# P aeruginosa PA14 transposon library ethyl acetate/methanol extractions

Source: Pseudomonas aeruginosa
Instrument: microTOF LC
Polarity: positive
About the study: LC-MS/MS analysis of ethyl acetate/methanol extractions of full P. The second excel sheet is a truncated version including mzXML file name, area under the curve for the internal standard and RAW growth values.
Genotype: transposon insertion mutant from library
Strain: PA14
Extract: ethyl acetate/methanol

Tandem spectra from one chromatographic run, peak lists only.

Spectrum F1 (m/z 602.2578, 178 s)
217.134; 100 / 245.125; 42 / 218.140; 18 / 116.066; 14 /
340.135; 13 / 167.085; 13 / 263.140; 12 / 509.172; 12 /
244.123; 10 / 264.134; 10 / 342.664; 9 / 360.200; 9 /
215.111; 9 / 286.077; 9 / 490.688; 9 / 247.143; 8 /
331.303; 8 / 229.162; 8 / 327.258; 8 / 455.792; 8 /
246.126; 8 / 294.133; 8

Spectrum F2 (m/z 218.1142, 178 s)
159.066; 100 / 176.069; 47 / 158.057; 45 / 218.115; 40 /
186.089; 28 / 160.071; 19 / 175.061; 14 / 201.116; 13 /
145.057; 12 / 83.016; 10 / 174.053; 10 / 184.069; 9 /
200.105; 9 / 177.076; 8 / 185.079; 7 / 170.964; 7 /
146.065; 6 / 188.074; 6 / 198.085; 4 / 130.060; 4

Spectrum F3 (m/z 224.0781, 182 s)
179.059; 100 / 207.054; 69 / 180.059; 22 / 153.050; 15 /
208.054; 11 / 152.050; 7 / 181.072; 6 / 197.062; 6 /
131.027; 5 / 170.059; 5 / 171.051; 4 / 129.043; 4 /
193.001; 4 / 174.983; 4 / 178.973; 4 / 104.026; 4 /
120.039; 3

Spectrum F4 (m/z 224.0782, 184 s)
179.060; 100 / 207.056; 33 / 180.065; 17 / 197.069; 14 /
181.075; 10 / 171.054; 6 / 208.055; 5 / 152.050; 4 /
170.059; 4 / 153.045; 4 / 178.030; 3

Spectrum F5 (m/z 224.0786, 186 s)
179.060; 100 / 207.056; 47 / 180.062; 23 / 197.066; 13 /
152.050; 8 / 171.055; 7 / 178.028; 6 / 208.061; 6 /
181.078; 5 / 97.967; 5 / 224.076; 4 / 198.081; 4 /
120.046; 4 / 153.044; 3 / 130.037; 3 / 177.085; 3 /
184.109; 3 / 150.950; 3 / 149.100; 3 / 196.081; 2 /
90.950; 2 / 156.977; 2

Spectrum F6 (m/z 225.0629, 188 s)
179.061; 100 / 207.052; 47 / 178.033; 24 / 180.067; 20 /
225.063; 18 / 171.055; 18 / 153.049; 17 / 152.045; 17 /
126.041; 15 / 159.066; 15 / 120.042; 15 / 181.077; 12 /
130.044; 10 / 170.056; 9 / 197.075; 9 / 160.067; 8 /
128.046; 8 / 165.007; 8 / 209.777; 8 / 106.058; 8 /
114.961; 7 / 154.044; 6

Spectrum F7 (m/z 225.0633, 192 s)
179.061; 100 / 207.054; 53 / 180.065; 43 / 170.056; 25 /
225.064; 24 / 152.048; 14 / 178.028; 13 / 208.056; 12 /
159.060; 10 / 212.054; 10 / 148.945; 8 / 153.049; 8 /
166.954; 8 / 174.979; 8 / 181.070; 7 / 171.050; 7 /
184.083; 7 / 172.057; 6 / 195.105; 5 / 157.001; 5 /
197.065; 5 / 158.065; 5

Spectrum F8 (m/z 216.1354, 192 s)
216.137; 100 / 159.066; 78 / 172.076; 10 / 160.068; 9 /
173.079; 8 / 158.057; 8 / 130.062; 5 / 162.073; 4 /
186.095; 4 / 176.068; 4 / 131.064; 4 / 146.065; 4 /
174.090; 3 / 145.057; 3

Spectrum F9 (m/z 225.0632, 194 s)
179.059; 100 / 207.053; 56 / 180.068; 37 / 170.054; 9 /
198.072; 8 / 152.052; 8 / 153.045; 8 / 168.075; 7 /
225.065; 7 / 209.131; 7 / 158.980; 7 / 159.060; 7 /
171.051; 6 / 130.044; 6 / 146.065; 6 / 156.969; 6 /
208.053; 5 / 209.011; 5 / 174.989; 5 / 197.065; 5 /
181.060; 4

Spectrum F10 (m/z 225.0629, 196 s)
179.060; 100 / 180.066; 40 / 207.056; 35 / 225.063; 23 /
152.049; 18 / 181.072; 15 / 153.043; 11 / 208.057; 10 /
170.064; 7 / 159.068; 6 / 101.943; 5 / 171.067; 5 /
184.070; 5 / 197.074; 5 / 198.063; 5 / 156.985; 5 /
179.886; 4 / 137.968; 4 / 151.044; 4

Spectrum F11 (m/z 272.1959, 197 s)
172.075; 100 / 270.187; 97 / 159.063; 88 / 184.076; 80 /
185.083; 59 / 168.079; 32 / 182.073; 23 / 214.125; 19 /
158.092; 18 / 175.063; 18 / 160.064; 17 / 206.943; 17 /
240.043; 17 / 229.168; 17 / 118.057; 16 / 162.048; 16 /
179.066; 15 / 186.082; 14 / 266.043; 14 / 211.080; 13

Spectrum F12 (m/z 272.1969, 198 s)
272.200; 100 / 159.068; 63 / 270.184; 35 / 184.073; 22 /
172.073; 15 / 188.074; 13 / 185.087; 11 / 199.060; 10 /
186.094; 9 / 151.044; 9 / 173.085; 8 / 143.068; 8 /
196.068; 8 / 168.076; 7 / 239.087; 7 / 258.149; 6 /
219.030; 6 / 162.052; 6 / 114.947; 6 / 169.077; 6
